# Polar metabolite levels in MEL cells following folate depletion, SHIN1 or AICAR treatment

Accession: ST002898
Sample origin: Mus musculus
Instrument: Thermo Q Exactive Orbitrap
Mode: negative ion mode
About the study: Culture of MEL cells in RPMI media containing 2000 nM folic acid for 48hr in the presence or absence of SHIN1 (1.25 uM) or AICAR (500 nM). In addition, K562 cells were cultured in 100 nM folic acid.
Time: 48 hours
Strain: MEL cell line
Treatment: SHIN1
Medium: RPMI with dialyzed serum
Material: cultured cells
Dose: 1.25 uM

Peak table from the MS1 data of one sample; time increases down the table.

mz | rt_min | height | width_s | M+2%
316.846 | 18.28 | 1.0e5 | 12 | -
262.903 | 18.28 | 1.0e5 | 22 | -
832.579 | 18.28 | 8.1e4 | 7 | -
748.635 | 18.28 | 8.0e4 | 10 | -
428.805 | 18.28 | 7.9e4 | 6 | -
954.520 | 18.28 | 7.7e4 | 6 | -
848.555 | 18.28 | 7.4e4 | 7 | -
346.821 | 18.28 | 7.4e4 | 13 | -
138.947 | 18.28 | 6.5e4 | 10 | -
602.675 | 18.30 | 4.4e5 | 12 | -
564.720 | 18.30 | 3.9e5 | 9 | -
442.781 | 18.30 | 3.3e5 | 12 | -
588.700 | 18.30 | 2.1e5 | 10 | -
522.727 | 18.30 | 1.9e5 | 12 | -
830.580 | 18.30 | 1.3e5 | 10 | -
686.660 | 18.30 | 1.1e5 | 10 | -
846.556 | 18.30 | 1.1e5 | 9 | -
298.876 | 18.30 | 1.1e5 | 17 | -
117.954 | 18.30 | 1.1e5 | 32 | -
658.642 | 18.30 | 8.5e4 | 13 | -
644.668 | 18.30 | 8.5e4 | 9 | -
468.760 | 18.30 | 7.1e4 | 7 | -
382.843 | 18.30 | 7.0e4 | 13 | -
238.897 | 18.33 | 2.1e5 | 17 | -
118.963 | 18.33 | 1.9e5 | 26 | -
604.674 | 18.33 | 1.8e5 | 12 | -
116.955 | 18.33 | 1.5e5 | 16 | -
724.616 | 18.33 | 1.5e5 | 9 | -
726.614 | 18.33 | 1.1e5 | 10 | -
620.649 | 18.33 | 1.1e5 | 17 | -
702.633 | 18.33 | 1.1e5 | 12 | -
280.849 | 18.33 | 1.1e5 | 16 | -
862.530 | 18.33 | 1.0e5 | 9 | -
740.589 | 18.33 | 9.9e4 | 12 | -
472.750 | 18.33 | 9.2e4 | 9 | -
484.734 | 18.33 | 8.0e4 | 13 | -
660.641 | 18.33 | 7.1e4 | 10 | -
968.494 | 18.33 | 6.1e4 | 10 | -
420.799 | 18.35 | 4.1e5 | 14 | -
580.694 | 18.35 | 2.8e5 | 13 | -
618.651 | 18.35 | 2.4e5 | 13 | -
282.887 | 18.35 | 1.4e5 | 19 | -
538.701 | 18.35 | 1.3e5 | 13 | -
422.797 | 18.35 | 1.2e5 | 16 | -
362.795 | 18.35 | 9.0e4 | 16 | -
664.677 | 18.35 | 6.2e4 | 14 | -
74.968 | 18.37 | 3.8e5 | 29 | -
458.755 | 18.37 | 3.7e5 | 15 | -
536.703 | 18.37 | 2.6e5 | 14 | -
460.753 | 18.37 | 1.4e5 | 15 | -
582.692 | 18.37 | 1.2e5 | 13 | -
520.754 | 18.37 | 1.0e5 | 15 | -
296.823 | 18.37 | 8.3e4 | 15 | -
558.712 | 18.37 | 8.0e4 | 15 | -
418.762 | 18.37 | 7.5e4 | 13 | -
236.871 | 18.37 | 6.9e4 | 13 | -
864.528 | 18.37 | 6.6e4 | 10 | -
504.781 | 18.37 | 6.4e4 | 13 | -
802.590 | 18.37 | 6.1e4 | 6 | -
216.915 | 18.40 | 9.5e5 | 22 | -
496.711 | 18.40 | 7.0e5 | 16 | 41
172.926 | 18.40 | 4.1e5 | 20 | -
260.905 | 18.40 | 3.9e5 | 20 | -
298.861 | 18.40 | 3.6e5 | 17 | -
105.019 | 18.40 | 3.1e5 | 38 | -
254.871 | 18.40 | 2.5e5 | 17 | -
97.984 | 18.40 | 1.9e5 | 25 | -
177.931 | 18.40 | 1.6e5 | 20 | -
552.676 | 18.40 | 1.5e5 | 16 | -
376.810 | 18.40 | 1.1e5 | 17 | -
554.676 | 18.40 | 8.5e4 | 16 | -
680.653 | 18.40 | 7.3e4 | 10 | -
500.707 | 18.40 | 7.0e4 | 12 | -
392.784 | 18.40 | 6.9e4 | 15 | -
756.565 | 18.40 | 6.8e4 | 12 | -
150.947 | 18.40 | 6.5e4 | 25 | -
596.668 | 18.42 | 2.2e5 | 16 | -
432.737 | 18.42 | 1.9e5 | 13 | -
598.666 | 18.42 | 1.2e5 | 10 | -
476.727 | 18.42 | 1.2e5 | 15 | -
536.728 | 18.42 | 1.1e5 | 15 | -
612.643 | 18.42 | 9.9e4 | 15 | -
718.607 | 18.42 | 9.4e4 | 13 | -
300.859 | 18.42 | 8.3e4 | 17 | -
378.769 | 18.42 | 7.2e4 | 16 | -
174.924 | 18.42 | 6.3e4 | 25 | -
436.773 | 18.45 | 5.2e5 | 15 | 38
430.739 | 18.45 | 4.1e5 | 15 | -
512.685 | 18.45 | 2.8e5 | 13 | -
240.857 | 18.45 | 1.9e5 | 16 | -
99.009 | 18.45 | 1.6e5 | 56 | -
141.973 | 18.45 | 1.5e5 | 20 | -
634.624 | 18.45 | 1.4e5 | 16 | 72
514.683 | 18.45 | 1.4e5 | 15 | -
116.955 | 18.45 | 1.3e5 | 21 | -
218.914 | 18.45 | 1.3e5 | 20 | -
398.817 | 18.45 | 1.1e5 | 16 | -
232.905 | 18.45 | 9.8e4 | 21 | -
256.869 | 18.45 | 6.6e4 | 15 | -
474.729 | 18.47 | 2.4e5 | 15 | -
116.963 | 18.47 | 1.3e5 | 28 | -
210.881 | 18.47 | 8.9e4 | 17 | -
98.949 | 18.47 | 7.5e4 | 10 | -
135.030 | 18.50 | 8.2e5 | 16 | -
156.939 | 18.52 | 1.1e5 | 28 | -
172.917 | 18.52 | 8.6e4 | 31 | -
314.850 | 18.52 | 7.6e4 | 18 | -
162.960 | 18.57 | 2.6e5 | 6 | -
175.024 | 18.57 | 1.7e5 | 9 | -
164.056 | 18.57 | 1.3e5 | 21 | -
448.789 | 18.57 | 1.0e5 | 6 | -
136.033 | 18.57 | 8.1e4 | 19 | -
154.998 | 18.57 | 7.9e4 | 37 | -
172.985 | 18.57 | 6.2e4 | 10 | -
94.993 | 18.59 | 4.8e5 | 26 | -
120.972 | 18.59 | 2.3e5 | 107 | -
96.977 | 18.59 | 1.0e5 | 18 | -
224.165 | 18.59 | 6.7e4 | 35 | -
173.009 | 18.69 | 3.2e5 | 51 | -
105.019 | 18.72 | 2.9e5 | 11 | -
244.905 | 18.77 | 2.9e5 | 38 | -
326.851 | 18.77 | 2.2e5 | 17 | -
448.789 | 18.77 | 1.4e5 | 12 | -
94.993 | 18.82 | 5.1e5 | 8 | -
144.975 | 18.90 | 1.8e5 | 33 | -
366.844 | 18.90 | 1.2e5 | 20 | -
432.815 | 18.90 | 9.2e4 | 21 | -
105.019 | 18.92 | 2.8e5 | 12 | -
75.009 | 18.92 | 1.5e5 | 29 | -
99.009 | 19.00 | 1.4e5 | 104 | -
350.870 | 19.00 | 8.3e4 | 38 | -
96.977 | 19.02 | 8.4e4 | 21 | -
146.966 | 19.05 | 3.3e5 | 72 | -
310.877 | 19.07 | 1.2e5 | 38 | -
334.896 | 19.20 | 7.8e4 | 42 | -
105.019 | 19.22 | 2.7e5 | 29 | -
74.994 | 19.22 | 6.5e4 | 54 | -
95.980 | 19.27 | 1.3e5 | 17 | -
116.959 | 19.30 | 3.0e5 | 18 | -
94.993 | 19.32 | 5.7e5 | 30 | -
75.009 | 19.32 | 1.6e5 | 45 | -
90.971 | 19.32 | 9.7e4 | 80 | -
96.977 | 19.32 | 8.3e4 | 11 | -
89.024 | 19.42 | 1.6e5 | 53 | -
96.977 | 19.42 | 8.1e4 | 11 | -
105.019 | 19.55 | 2.6e5 | 11 | -
120.972 | 19.57 | 1.9e5 | 27 | -
96.977 | 19.60 | 8.3e4 | 9 | -
94.993 | 19.62 | 6.2e5 | 18 | -
120.972 | 19.70 | 1.9e5 | 11 | -
95.980 | 19.70 | 1.3e5 | 15 | -
96.977 | 19.77 | 8.3e4 | 12 | -
94.993 | 19.80 | 6.0e5 | 12 | -
95.980 | 19.92 | 1.5e5 | 17 | -
120.972 | 19.95 | 2.0e5 | 12 | -
105.019 | 20.02 | 2.8e5 | 42 | -
128.035 | 20.02 | 1.3e5 | 36 | -
96.977 | 20.02 | 9.7e4 | 15 | -
94.993 | 20.05 | 7.0e5 | 32 | -
90.971 | 20.05 | 1.0e5 | 53 | -
120.972 | 20.15 | 2.2e5 | 12 | -
96.977 | 20.25 | 8.8e4 | 17 | -
117.019 | 20.27 | 9.8e4 | 12 | -
120.972 | 20.32 | 2.2e5 | 12 | -
120.972 | 20.40 | 2.0e5 | 6 | -
94.993 | 20.50 | 7.2e5 | 9 | -
96.977 | 20.57 | 8.8e4 | 24 | -
120.972 | 20.78 | 2.5e5 | 21 | -
89.024 | 20.78 | 1.7e5 | 51 | -
105.019 | 20.80 | 2.6e5 | 8 | -
75.009 | 20.83 | 1.7e5 | 56 | -
105.019 | 20.88 | 2.6e5 | 8 | -
94.993 | 20.93 | 7.8e5 | 12 | -
